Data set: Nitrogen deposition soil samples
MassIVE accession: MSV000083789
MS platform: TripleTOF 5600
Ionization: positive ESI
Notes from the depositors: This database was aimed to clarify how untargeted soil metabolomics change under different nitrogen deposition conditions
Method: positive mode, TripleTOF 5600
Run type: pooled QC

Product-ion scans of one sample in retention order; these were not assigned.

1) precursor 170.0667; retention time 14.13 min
66.0213:12,68.9838:100,83.0175:3,84.9605:5,
86.9927:26,93.0557:3,96.9885:3,110.0092:12,
129.0348:5

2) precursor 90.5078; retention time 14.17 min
40.0219:6,41.0318:5,49.9902:5,56.9673:11,
57.9372:100,69.9960:2,71.9527:3,73.9321:4,
81.9385:5,83.9381:25,83.9985:5,84.9457:4,
85.9438:3

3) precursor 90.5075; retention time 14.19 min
40.0267:3,41.0315:6,42.0370:2,43.0184:2,
55.9355:4,56.9658:10,57.9358:100,69.9966:3,
72.9392:3,73.9320:5,81.9378:11,83.9378:19,
84.9445:4,85.9408:5

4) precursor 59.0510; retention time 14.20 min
41.0419:9,42.0116:2,42.0166:3,42.8911:4,
43.0205:100,44.0261:3,59.0493:11

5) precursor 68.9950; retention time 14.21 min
40.0220:7,41.0326:4,54.9862:3,55.9363:100

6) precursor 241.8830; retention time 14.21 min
40.9764:5,55.9361:15,56.9445:7,70.9578:3,
72.9372:86,84.9611:100,96.9973:4,97.9683:47,
98.9745:51,100.9321:2,101.9517:14,113.9635:27,
126.9433:7,128.8858:7,128.8959:24,128.9504:8,
128.9868:2,140.9181:21,141.9508:2,141.9567:14,
142.9975:7,144.9803:29,155.0004:17,156.8641:3,
156.8942:3,157.0283:10,158.8944:8,172.8583:58,
188.8552:21,190.8692:14,200.8670:95,201.0249:14,
201.0509:6,213.8903:23,228.8631:3

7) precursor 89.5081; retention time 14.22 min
40.0214:2,54.9423:2,55.9363:27,68.9953:4,
71.9296:5,72.9369:10,77.9986:2,81.9391:100

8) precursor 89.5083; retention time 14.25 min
43.0201:5,54.9379:3,55.9356:34,56.9349:2,
68.9959:2,71.9309:3,72.9379:13,81.9371:100,
82.9375:6

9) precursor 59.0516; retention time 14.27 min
41.0422:5,42.0137:10,42.8945:4,43.0217:100,
59.0505:11

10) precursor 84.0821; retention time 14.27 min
41.0420:22,42.0376:100,43.0581:21,55.9370:4,
56.9676:2,57.9375:22,81.9417:2

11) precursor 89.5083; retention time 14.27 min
43.0218:4,55.9369:31,68.9931:2,71.9313:6,
72.9382:12,81.9388:100

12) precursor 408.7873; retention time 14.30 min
72.9361:6,84.9589:7,128.8702:11,140.9172:3,
143.8585:4,156.8868:9,172.8604:100,189.8579:13,
200.8723:7,202.8751:17,214.9245:14,215.7904:42,
218.8705:11,218.8799:11,244.7909:4,261.0450:21,
262.8593:15,274.7945:6,274.8102:16,318.7895:64,
348.8210:7,368.2444:23

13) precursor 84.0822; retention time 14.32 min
41.0417:26,42.0376:100,43.0574:16,53.0043:2,
57.9369:12,67.9913:2,68.0518:4

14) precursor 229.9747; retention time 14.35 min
43.0253:2,55.9378:11,56.9462:11,70.9529:6,
71.9606:13,72.9381:100,84.9597:19,97.9715:8,
98.9504:5,100.9323:17,100.9510:3,101.9511:3,
110.0058:5,111.9040:10,113.9640:90,114.9476:14,
114.9825:12,116.9635:18,118.9444:5,126.9851:7,
127.8660:6,132.9539:4,142.9410:8,144.8679:10,
148.9111:6,155.8950:10,170.9940:4,183.8338:20

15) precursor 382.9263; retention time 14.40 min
84.9615:18,101.9461:9,112.8950:9,115.0739:4,
127.8865:12,129.9035:5,143.8796:10,144.8903:7,
156.8874:22,157.8980:10,172.8807:8,173.8636:5,
173.8930:26,176.8839:8,186.9052:6,189.8810:6,
192.8555:34,192.8813:9,201.8885:91,202.8958:13,
210.8413:3,212.8179:6,231.9395:9,236.8455:92,
251.8533:3,254.8613:3,258.8272:20,261.9398:10,
264.8747:3,279.1639:7,280.8734:9,281.8484:100,
295.8903:47,296.1429:11,299.8587:11,302.8218:14
